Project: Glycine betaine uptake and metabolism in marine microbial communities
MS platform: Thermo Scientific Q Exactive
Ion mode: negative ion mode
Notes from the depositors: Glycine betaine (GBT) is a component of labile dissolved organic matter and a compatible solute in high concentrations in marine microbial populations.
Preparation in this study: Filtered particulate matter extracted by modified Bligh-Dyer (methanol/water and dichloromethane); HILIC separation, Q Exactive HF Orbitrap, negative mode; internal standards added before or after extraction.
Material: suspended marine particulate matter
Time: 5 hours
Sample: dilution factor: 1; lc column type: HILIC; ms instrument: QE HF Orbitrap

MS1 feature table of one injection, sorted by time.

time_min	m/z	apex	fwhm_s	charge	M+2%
21.34	76.0028	5.9e5	8	-	-
21.34	76.9868	5.8e5	6	-	-
21.34	69.0082	5.5e5	7	-	-
21.34	84.0273	1.8e5	7	-	-
21.34	168.0408	1.3e5	15	-	-
21.35	129.0547	1.7e5	18	-	-
21.35	157.0114	1.3e5	10	-	-
21.35	133.9841	1.2e5	36	-	-
21.37	244.9036	1.5e5	4	-	-
21.39	140.9647	3.1e5	33	-	-
21.39	265.9100	1.8e5	13	-	-
21.39	248.9223	1.4e5	11	-	-
21.39	190.9745	1.1e5	15	-	-
21.40	227.9928	1.9e5	9	-	-
21.40	164.0823	1.6e5	25	-	-
21.42	94.9919	2.9e5	57	-	-
21.43	107.0433	4.7e5	7	-	-
21.45	171.0669	6.2e5	28	-	-
21.45	133.0510	6.1e5	12	-	-
21.45	147.0668	4.1e5	27	-	-
21.45	187.0620	3.9e5	7	-	-
21.45	61.0043	3.7e5	10	-	-
21.45	228.0889	2.1e5	8	-	-
21.45	203.0934	1.9e5	11	-	-
21.45	161.0825	1.8e5	8	-	-
21.45	174.0667	1.6e5	10	-	-
21.45	232.9239	1.4e5	6	-	-
21.45	183.0670	1.3e5	10	-	-
21.45	107.0372	1.0e5	13	-	-
21.46	61.0029	2.6e5	15	-	-
21.50	100.9845	4.7e5	41	-	-
21.50	186.0780	4.6e5	10	-	-
21.50	201.0778	2.7e5	23	-	-
21.50	191.0936	1.4e5	8	-	-
21.51	175.0620	6.4e5	6	-	-
21.51	160.0509	4.0e5	10	-	-
21.51	200.0573	1.3e5	27	-	-
21.53	149.0461	4.9e5	6	-	-
21.53	173.0462	2.6e5	6	-	-
21.53	205.0729	2.6e5	6	-	-
21.53	108.0556	1.8e5	27	-	-
21.53	180.0773	1.3e5	7	-	-
21.53	217.0728	1.3e5	5	-	-
21.53	119.0353	1.2e5	5	-	-
21.53	176.0571	1.2e5	5	-	-
21.53	179.0457	1.1e5	5	-	-
21.53	172.0509	9.5e4	5	-	-
21.54	164.0458	6.9e5	6	-	-
21.54	135.9442	6.6e5	6	-	-
21.54	117.0197	4.5e5	6	-	-
21.54	149.0348	4.0e5	5	-	-
21.54	176.0460	3.6e5	5	-	-
21.54	166.0615	3.6e5	10	-	-
21.54	191.0570	3.4e5	6	-	-
21.54	133.0398	3.3e5	12	-	-
21.54	178.0616	3.3e5	6	-	-
21.54	155.0454	3.2e5	7	-	-
21.54	137.9396	2.9e5	4	-	-
21.54	177.0412	2.7e5	6	-	-
21.54	203.0571	2.2e5	12	-	-
21.54	154.0613	2.1e5	6	-	-
21.54	158.0352	1.9e5	5	-	-
21.54	221.0679	1.7e5	5	-	-
21.54	207.0521	1.6e5	5	-	-
21.54	170.0565	1.4e5	5	-	-
21.54	109.9984	1.4e5	4	-	-
21.54	206.0569	1.4e5	4	-	-
21.54	218.0681	1.3e5	12	-	-
21.54	185.0465	1.1e5	4	-	-
21.54	143.0354	1.1e5	10	-	-
21.54	201.0415	1.0e5	4	-	-
21.54	222.0520	1.0e5	4	-	-
21.54	216.0525	9.4e4	4	-	-
21.56	89.0133	5.4e5	5	-	-
21.56	219.0520	1.7e5	4	-	-
21.56	109.9409	1.5e5	4	-	-
